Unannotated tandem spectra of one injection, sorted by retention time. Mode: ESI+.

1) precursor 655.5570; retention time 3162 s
91.0531 27
93.0687 20
95.0843 48
97.1000 18
99.0792 6
105.0685 26
107.0841 15
109.0997 31
111.1154 9
117.0683 9
119.0840 32
121.0995 14
123.1152 17
125.0945 3
131.0837 15
133.0993 23
135.1149 10
137.1306 8
145.0991 10
147.1147 13
149.1304 4
159.1145 5
161.1302 8
163.1458 3
171.1145 3
173.1299 4
175.1458 5
185.1295 4
201.1603 4
203.1763 21
215.1761 3
267.2643 9
297.2539 3
315.2637 4
341.3006 6
655.5565 100

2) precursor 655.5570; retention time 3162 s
142.9568 5
144.9863 13
147.1103 8
159.0427 6
161.0648 5
171.1627 9
173.1118 11
175.0871 6
181.1327 5
187.1084 6
199.1220 7
201.1368 15
203.1636 20
213.0562 8
215.1295 14
227.1216 6
229.2457 8
241.2187 8
243.1495 6
249.1699 5
255.1982 7
259.1231 7
267.2674 17
273.1554 6
287.1967 6
297.1808 19
315.1573 20
325.2934 10
335.2461 5
341.2909 65
353.2762 17
371.2256 100
387.2707 12
563.5732 13
581.5676 9
599.5703 8

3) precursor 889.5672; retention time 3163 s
167.0893 8
203.1809 5
204.9820 12
278.9733 5
282.9429 71
284.9038 70
306.0395 9
307.1092 4
399.2483 20
535.6165 10
548.6725 7
583.1713 7
591.5057 7
606.6064 6
607.5291 100
608.1785 40
628.6014 13
629.6990 98
632.6130 19
643.8038 17
661.6074 28
681.7637 21
720.5734 17
726.5718 25
727.6188 18
760.7125 34
804.6886 13
808.6151 29
815.9504 16
829.9268 26
832.6968 20
859.2410 9
871.6628 39

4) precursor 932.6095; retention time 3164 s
286.9857 85
304.0261 15
309.3863 14
465.4848 15
471.3743 17
490.3465 12
528.6293 12
530.2795 11
541.4816 18
549.4465 11
550.4780 9
562.4873 11
592.4776 10
611.6792 11
633.9478 36
646.8323 11
649.7019 10
656.7010 11
675.4295 13
694.6123 27
744.8347 11
747.8574 15
774.7302 8
799.1617 13
806.9302 20
829.6271 13
835.5913 14
845.7563 9
858.8785 13
872.6501 37
873.8243 15
874.6614 36
876.8629 19
896.8025 11
914.6552 100
916.1595 44

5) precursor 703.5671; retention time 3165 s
184.0244 61
208.9492 66
259.0159 36
534.5879 50
628.6405 47
662.4535 23
679.9360 100

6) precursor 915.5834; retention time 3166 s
104.1047 5
172.0791 3
181.1816 3
184.0706 100
261.7312 3
276.9502 3
297.2557 5
315.2630 15
341.3005 21
348.7910 3
371.2899 24
397.8056 3
499.4735 2
564.3174 2
646.5950 3
655.5564 18
669.0811 3
870.1029 3
894.3532 3
915.5737 8

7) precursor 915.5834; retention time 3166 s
316.9965 2
341.3741 4
371.3080 22
435.4289 3
452.2599 2
543.1465 2
592.2739 5
631.3502 3
633.4338 8
653.8102 5
655.5577 100
657.3947 3
658.3887 6
732.6414 23
753.8969 6
834.4501 2
857.6195 6
877.7142 2
897.5427 7
898.7992 4

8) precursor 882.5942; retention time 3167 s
184.0115 100
255.3011 9
286.9366 4
312.9392 23
315.0414 7
328.2394 8
421.7855 4
436.2335 15
498.3878 8
502.5451 15
565.3071 7
569.5699 4
571.4525 4
599.3984 15
613.9821 4
652.8599 5
692.7892 4
709.0980 4
731.4933 7
755.6453 6
758.7157 13
764.0647 16
784.7950 6
795.3514 21
797.5609 15
822.8804 23
845.5082 13
850.6046 10
853.4103 12
856.4706 13
864.8536 21

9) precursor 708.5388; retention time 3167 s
124.9981 6
184.0706 100
185.0741 27
186.0749 14

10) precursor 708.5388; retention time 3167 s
184.0093 100
185.0172 32
186.0762 15
690.9077 5

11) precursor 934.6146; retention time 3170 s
286.9920 9
288.1476 7
301.2494 4
307.1786 5
324.9454 4
370.6599 8
374.1675 3
556.4639 4
569.4791 3
592.4465 3
606.8206 4
627.4760 5
629.5989 100
630.7101 8
632.7353 4
636.0457 10
637.3282 5
657.5870 5
674.4884 6
692.6395 4
719.7311 6
760.7275 4
761.5765 3
783.0459 3
819.5367 3
840.2263 3
857.5414 8
873.7329 8
875.4822 9
876.7114 8
889.0775 4
889.8123 4
897.8141 5
905.8768 4
915.9359 3
916.8019 16

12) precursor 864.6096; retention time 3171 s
287.0861 12
361.1835 13
369.3180 6
405.9773 13
497.3615 8
510.2145 7
601.1399 10
616.5242 23
685.1727 17
734.6635 17
747.5543 44
750.3857 27
761.7128 30
805.8014 21
806.6821 22
807.8723 68
809.4001 18
813.8650 19
837.6841 27
838.3945 17
846.6759 47
847.5935 100
848.6613 8

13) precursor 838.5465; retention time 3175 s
184.1890 15
579.7689 7
653.4630 42
655.5746 12
779.5533 26
780.5081 4
794.5978 11
802.5599 7
820.7324 100

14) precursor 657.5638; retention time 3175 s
91.0530 40
92.0565 16
93.0686 26
94.0720 9
95.0843 66
96.0875 21
97.0999 22
98.1033 7
99.0795 6
105.0684 38
106.0717 14
107.0842 16
108.0877 6
109.0997 36
110.1031 12
111.1155 12
117.0682 11
119.0839 38
120.0871 16
121.0995 12
123.1150 20
124.1183 12
131.0839 18
132.0867 8
133.0993 28
134.1026 14
135.1148 8
137.1300 7
145.0990 8
146.1013 5
147.1146 12
148.1181 7
161.1307 6
203.1769 12
204.1796 13
657.5625 100

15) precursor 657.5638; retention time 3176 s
145.0171 10
146.1744 12
147.0879 12
185.0480 16
188.0875 9
201.2004 17
202.1208 10
203.1100 18
204.1024 18
213.1053 10
215.1283 18
216.1659 14
217.1204 9
230.2638 9
241.1271 13
256.1485 10
267.2761 11
268.3070 15
269.3077 10
270.2700 11
297.1772 16
298.2151 25
299.2199 15
315.2366 10
316.2335 16
317.2358 16
341.3434 34
342.2782 70
343.4034 30
371.2911 44
372.2541 100
373.2966 65
388.3371 10
389.2752 11
537.5972 10
639.6085 13

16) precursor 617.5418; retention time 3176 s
91.0531 9
93.0687 17
95.0843 100
97.0635 16
97.0999 25
105.0685 7
107.0840 12
109.0997 56
111.0781 2
111.1155 12
119.0840 11
121.0995 20
123.1151 25
133.0993 15
135.1149 11
137.0937 2
137.1304 12
147.1149 8
149.1306 4
151.1463 3
161.1303 12
175.1459 7
177.1622 4
207.1437 2
259.2385 3
267.2632 2
327.2859 4
341.3003 47
395.3103 5
617.5344 4

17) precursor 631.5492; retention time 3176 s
91.0530 5
93.0686 19
94.0719 6
95.0843 62
96.0876 8
97.0636 5
97.1000 33
107.0841 16
109.0998 44
110.1031 6
111.1153 14
119.0836 5
121.0995 30
122.1028 6
123.1152 24
124.1188 4
131.0835 4
135.1150 26
136.1183 4
137.1303 7
149.1303 13
151.1459 6
163.1453 7
165.1617 3
177.1618 4
205.1922 6
206.1956 4
247.2399 3
265.2488 15
272.2419 4
275.2706 4
293.2797 18
341.3006 20
342.3035 37
343.3067 22
631.5538 100

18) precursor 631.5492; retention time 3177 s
135.0528 2
159.1185 3
205.1990 2
235.2538 2
265.2318 14
271.3304 5
272.3152 9
275.2630 4
290.3068 3
293.3676 24
321.3065 7
339.3531 3
341.3366 47
342.3150 100
343.3100 56
345.3553 3
346.3050 2
347.3367 3
349.3170 11
350.0429 2
369.3201 2
557.6368 14
613.4971 6

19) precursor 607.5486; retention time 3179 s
93.0687 5
94.0722 2
95.0844 47
96.0876 16
97.1000 24
98.1033 10
107.0844 4
108.0879 2
109.0998 25
110.1030 12
111.1154 12
112.1186 5
121.0995 17
122.1029 9
123.1152 14
124.1184 8
135.1150 15
136.1182 9
137.1302 6
138.1342 3
149.1303 6
150.1338 6
151.1456 4
152.1496 2
163.1458 2
164.1490 2
165.1615 4
166.1647 2
247.2385 3
248.2417 3
265.2488 8
266.2525 12
267.2533 3
268.2672 4
269.2725 2
607.5480 100

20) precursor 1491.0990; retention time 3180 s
732.5863 98
733.5761 38
734.6484 2
746.6088 17
747.6343 5
757.9676 9
758.6192 100
759.6151 43
772.6031 17
773.6255 6
915.6630 6
916.6548 3
941.7197 5
942.7168 3
1431.0558 6
1432.0696 4

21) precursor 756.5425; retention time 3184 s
184.0209 100
571.6193 4
572.5106 13
573.4941 15
695.4326 6
696.5287 86
697.4912 99

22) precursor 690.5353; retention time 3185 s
184.0153 100
265.3023 6
350.1924 5
351.1534 4
367.9640 5
517.8544 2
597.3924 3
631.3938 12

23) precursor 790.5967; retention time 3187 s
184.0275 100
526.6609 5
603.5750 7
605.4888 26
610.7308 15
649.6030 26
650.4014 2
661.6736 5
692.8134 4
728.7551 3
731.6440 6
747.7847 5
770.6566 4
772.8967 9
773.7198 7

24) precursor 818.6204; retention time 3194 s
184.1000 96
185.0605 18
186.1836 7
309.2354 9
387.3370 5
462.2404 5
488.4685 6
510.4558 6
522.3652 5
536.2871 5
551.4684 4
561.4114 4
562.2648 6
602.1493 4
605.4673 4
606.3133 8
612.7152 13
628.5594 4
631.5563 10
633.6475 44
634.3947 5
635.6251 21
673.6633 4
676.5713 5
677.7467 11
731.7123 5
758.8682 28
759.5452 100
770.5912 4
771.6561 6
780.4259 4
781.7566 8
786.5914 6
796.9552 9
800.7552 39
805.0151 6

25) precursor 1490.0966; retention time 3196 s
732.5668 93
746.6561 14
758.5652 100
759.5147 2
772.6184 15
915.6077 6
941.7026 6
1431.1029 4

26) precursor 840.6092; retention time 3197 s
184.1426 23
204.0565 2
365.4321 4
388.0150 2
407.3811 3
436.4160 4
444.3971 3
469.5690 9
476.3653 24
504.4607 25
537.7847 4
541.1943 4
546.4448 4
558.4144 16
562.1942 2
572.5192 9
586.4502 3
588.6132 4
598.5609 12
614.5570 2
633.7922 5
654.6445 4
655.6826 13
657.2944 5
712.7223 6
725.8865 5
749.7457 16
750.9005 2
780.6279 37
781.6288 29
787.6921 9
796.7915 8
808.5940 5
813.2446 4
822.6765 100
823.7168 10

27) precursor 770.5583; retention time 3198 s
184.0217 100
185.1218 4
199.1152 3
405.2237 3
428.0819 2
508.3630 2
711.6050 23

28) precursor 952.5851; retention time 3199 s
298.9766 6
345.0198 9
516.5555 8
542.1851 12
552.7699 12
563.6377 10
582.2917 18
584.3965 6
586.3234 6
598.8666 15
603.7976 9
605.7708 11
610.6140 26
612.8649 15
628.6421 26
664.6928 7
692.6586 10
696.8066 15
758.7578 100
759.7927 11
767.5549 7
780.6244 6
782.3627 10
789.5426 9
792.0116 7
794.6213 10
806.6185 7
822.7085 7
863.8397 10
865.6777 8
876.7183 12
893.8047 23
909.7434 11
915.8942 14
934.8291 49
935.7789 17

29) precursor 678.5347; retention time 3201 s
184.0778 100
359.2065 3
373.2056 4
426.4577 4
428.3736 5
448.4549 2
491.1235 4
505.0371 2
555.6642 6
557.4473 6
572.3826 2
625.6640 4
642.6360 3
654.3592 3
660.5170 6
661.4697 3
678.5419 32

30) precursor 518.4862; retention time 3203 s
250.2498 13
262.2494 100
280.2599 17

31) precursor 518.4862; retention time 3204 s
235.7976 5
262.2822 100
267.1183 28
280.2562 15
281.0402 19
319.3041 55
342.4056 24
364.2174 48
431.2931 29
466.2740 17

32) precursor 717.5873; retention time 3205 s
184.0868 100
483.4680 11
496.9248 3
533.5005 4
674.3590 9
682.8439 17
695.7991 6

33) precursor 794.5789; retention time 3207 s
184.0329 100
185.1369 10
186.0587 5
247.2682 2
251.2738 4
332.2881 7
475.2614 3
479.3132 3
503.4055 6
504.2415 4
526.5502 2
566.6534 10
602.1880 3
611.5209 28
612.6735 3
614.7507 9
625.6356 3
626.7291 2
632.6371 8
652.8307 3
658.6434 5
664.6804 4
671.8304 4
679.8395 4
735.7222 31
748.6179 3
772.7870 4
776.7330 3
794.5759 50

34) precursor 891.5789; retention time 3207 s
266.2161 10
279.1191 19
309.2960 5
424.9861 3
467.7364 11
537.2583 5
545.4110 18
546.6359 10
547.4659 11
568.6227 10
583.5251 16
607.2994 11
608.2489 8
623.7351 23
628.4507 8
631.7509 66
635.4203 23
649.7375 13
670.6794 4
709.3286 19
712.6367 7
718.4987 3
733.5604 20
735.8572 8
768.5851 7
776.4661 17
806.5850 6
831.4717 96
832.8341 100
835.8124 23
872.8707 19
873.8796 54
874.6356 45

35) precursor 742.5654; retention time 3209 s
183.9968 100
185.0387 7
295.2371 3
323.9129 2
384.8488 3
458.3675 4
480.5012 3
489.2551 3
500.4233 3
559.5925 4
605.7426 6
606.7156 6
645.7075 3
682.3896 4
683.5593 32
684.6830 4

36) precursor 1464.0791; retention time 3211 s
704.6287 6
705.6156 12
706.5963 25
720.6568 3
732.5776 100
733.2683 4
746.6094 16
758.6165 35
759.6124 10
760.5883 2
772.6514 5
915.7035 5
941.6505 10
942.6655 6
1405.0907 3

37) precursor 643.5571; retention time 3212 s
91.0531 39
93.0687 96
95.0480 3
95.0844 100
97.0999 24
99.0791 10
105.0433 2
105.0684 27
107.0841 53
109.0640 2
109.0998 62
111.1156 10
117.0684 7
119.0840 14
121.0995 52
123.0788 2
123.1152 28
125.0943 7
131.0839 13
133.0994 13
135.1149 31
137.1309 6
139.1100 4
145.0992 12
147.1147 8
149.1301 10
159.1146 6
163.1456 3
173.1301 7
175.1450 2
187.1454 6
189.1601 3
191.1763 13
201.1610 3
285.2550 5
643.5518 3

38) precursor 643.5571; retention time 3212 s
135.1485 5
145.1803 11
147.1931 7
159.1187 9
161.1391 4
163.1522 3
173.0916 7
179.1818 4
183.0909 3
187.1511 6
189.2028 6
191.2276 17
193.1816 3
201.0899 5
203.1663 7
211.1513 4
215.1585 4
229.2208 3
241.1886 3
247.1695 4
249.2168 6
257.1976 3
261.1940 4
285.2237 35
303.3675 16
323.3518 7
341.2930 75
342.1691 3
345.3332 3
355.4150 6
359.3235 100
375.3439 4
551.7007 5
569.6375 10
587.6378 6
625.7523 4

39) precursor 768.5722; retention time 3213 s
184.0821 100
185.0930 34
186.0984 7
330.2849 3
447.3541 4
475.4558 5
549.4195 2
627.5699 8
632.7018 12
691.3834 4
706.9994 2
709.6979 25
724.0730 2
725.8550 4
750.9248 5
762.4773 4

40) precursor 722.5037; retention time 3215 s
91.0531 5
93.0687 5
95.0844 5
105.0686 4
107.0843 4
109.0997 2
117.0683 4
119.0840 6
121.0995 3
124.9984 3
129.0529 5
131.0838 6
133.0993 4
135.1149 2
145.0990 4
146.9797 8
147.1147 2
159.1145 4
184.0707 100
185.0743 19
186.0750 6
201.1609 3
266.2806 9
359.2533 22
364.2563 12

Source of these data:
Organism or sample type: Homo sapiens
Mass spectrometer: LTQ Orbitrap Velos
Preparation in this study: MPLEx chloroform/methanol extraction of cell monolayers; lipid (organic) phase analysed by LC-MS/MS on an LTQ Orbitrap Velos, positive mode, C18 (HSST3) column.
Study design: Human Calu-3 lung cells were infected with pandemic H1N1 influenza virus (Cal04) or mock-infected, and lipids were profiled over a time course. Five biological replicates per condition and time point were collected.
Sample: method: lipidomics LC-MS/MS, positive mode, C18 column, LTQ Orbitrap Velos; material: cultured lung cells, lipid extract; extract: MPLEx chloroform/methanol, organic phase (lipids); treatment: pandemic H1N1 influenza virus (Cal04); time: 7 h; strain: Calu-3
Project: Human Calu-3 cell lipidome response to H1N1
